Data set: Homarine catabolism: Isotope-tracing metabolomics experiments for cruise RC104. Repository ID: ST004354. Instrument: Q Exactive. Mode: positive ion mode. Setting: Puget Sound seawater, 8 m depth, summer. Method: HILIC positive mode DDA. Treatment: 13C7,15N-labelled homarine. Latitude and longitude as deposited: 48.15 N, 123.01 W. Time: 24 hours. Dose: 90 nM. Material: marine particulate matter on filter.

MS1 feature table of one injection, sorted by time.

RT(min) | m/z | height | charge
13.50 | 215.1455 | 6.5e3 | -
13.50 | 305.1453 | 5.9e3 | -
13.50 | 256.1654 | 5.9e3 | -
13.53 | 261.1556 | 4.9e4 | 1
13.53 | 450.9068 | 6.7e3 | -
13.53 | 95.0189 | 5.9e3 | -
13.55 | 178.9029 | 3.1e4 | -
13.55 | 383.3994 | 3.1e4 | -
13.55 | 142.0517 | 3.0e4 | -
13.55 | 142.0264 | 1.7e4 | -
13.55 | 368.8405 | 1.6e4 | -
13.55 | 198.0091 | 1.4e4 | -
13.55 | 425.8577 | 1.1e4 | -
13.55 | 316.0439 | 8.1e3 | -
13.55 | 221.0031 | 8.0e3 | -
13.55 | 142.1226 | 6.4e3 | -
13.55 | 73.0785 | 6.4e3 | -
13.57 | 170.9253 | 2.5e4 | -
13.57 | 522.2028 | 1.1e4 | -
13.57 | 291.0683 | 7.8e3 | -
13.57 | 177.9763 | 7.6e3 | -
13.57 | 101.0349 | 6.4e3 | -
13.57 | 172.9584 | 6.3e3 | -
13.59 | 229.9498 | 9.4e3 | -
13.59 | 109.0763 | 6.5e3 | -
13.62 | 248.9406 | 1.0e4 | -
13.62 | 308.9296 | 8.3e3 | -
13.62 | 346.8585 | 7.2e3 | -
13.62 | 154.0049 | 6.1e3 | -
13.64 | 181.0308 | 2.2e4 | -
13.64 | 406.9170 | 1.2e4 | -
13.64 | 146.9255 | 5.9e3 | -
13.66 | 237.0008 | 2.1e4 | -
13.66 | 178.9927 | 1.0e4 | -
13.66 | 304.1613 | 9.5e3 | -
13.66 | 136.9462 | 7.9e3 | -
13.66 | 208.1696 | 6.4e3 | -
13.66 | 81.5211 | 5.8e3 | -
13.69 | 112.0508 | 1.4e4 | -
13.69 | 252.1440 | 6.4e3 | -
13.71 | 187.1441 | 1.4e4 | -
13.71 | 375.1159 | 9.1e3 | -
13.71 | 252.9156 | 6.9e3 | -
13.71 | 109.0287 | 6.3e3 | -
13.71 | 235.9840 | 6.2e3 | -
13.71 | 492.3234 | 6.0e3 | -
13.71 | 192.1746 | 5.9e3 | -
13.74 | 280.8868 | 9.9e3 | -
13.74 | 428.0363 | 9.3e3 | -
13.74 | 126.0316 | 8.9e3 | -
13.74 | 450.9069 | 7.9e3 | -
13.74 | 109.1015 | 6.2e3 | -
13.76 | 255.0287 | 7.6e3 | -
13.78 | 469.8213 | 8.9e3 | -
13.78 | 189.9699 | 5.8e3 | -
13.80 | 78.9563 | 2.4e4 | -
13.80 | 90.0555 | 8.2e3 | -
13.83 | 98.0798 | 6.3e3 | -
13.85 | 154.9478 | 2.0e4 | -
13.85 | 403.8501 | 1.2e4 | -
13.85 | 125.0707 | 1.1e4 | -
13.85 | 345.9156 | 6.7e3 | -
13.88 | 220.9195 | 4.5e4 | 1
13.88 | 260.9119 | 3.6e4 | -
13.88 | 337.8782 | 9.8e3 | -
13.88 | 148.9435 | 6.2e3 | -
13.90 | 302.8687 | 2.6e4 | -
13.90 | 204.9009 | 1.1e4 | -
13.90 | 347.8926 | 9.0e3 | -
13.90 | 262.1397 | 6.8e3 | -
13.93 | 211.9519 | 3.3e4 | -
13.93 | 362.9273 | 1.6e4 | -
13.93 | 194.9403 | 8.8e3 | -
13.93 | 321.9007 | 7.9e3 | -
13.95 | 226.9364 | 2.0e4 | -
13.95 | 202.9180 | 1.4e4 | -
13.95 | 326.8837 | 1.4e4 | -
13.95 | 327.9177 | 1.3e4 | -
13.95 | 125.0710 | 1.2e4 | -
13.95 | 453.8443 | 1.2e4 | -
13.95 | 392.8552 | 8.0e3 | -
13.95 | 235.9667 | 7.4e3 | -
13.95 | 289.9170 | 7.0e3 | -
13.95 | 188.9233 | 6.7e3 | -
13.95 | 263.9435 | 6.6e3 | -
13.95 | 172.9584 | 6.2e3 | -
13.97 | 163.0328 | 2.1e4 | -
13.97 | 328.9776 | 1.7e4 | -
13.97 | 283.9538 | 1.2e4 | -
13.97 | 333.0554 | 1.2e4 | -
13.97 | 197.9719 | 1.1e4 | -
13.97 | 141.9767 | 8.6e3 | -
13.97 | 184.0373 | 7.8e3 | -
13.97 | 182.9689 | 7.6e3 | -
13.97 | 313.8781 | 7.0e3 | -
13.97 | 224.0705 | 5.8e3 | -
13.99 | 343.8953 | 2.0e4 | -
13.99 | 308.8858 | 1.3e4 | -
13.99 | 255.9415 | 1.2e4 | -
13.99 | 121.9732 | 1.0e4 | -
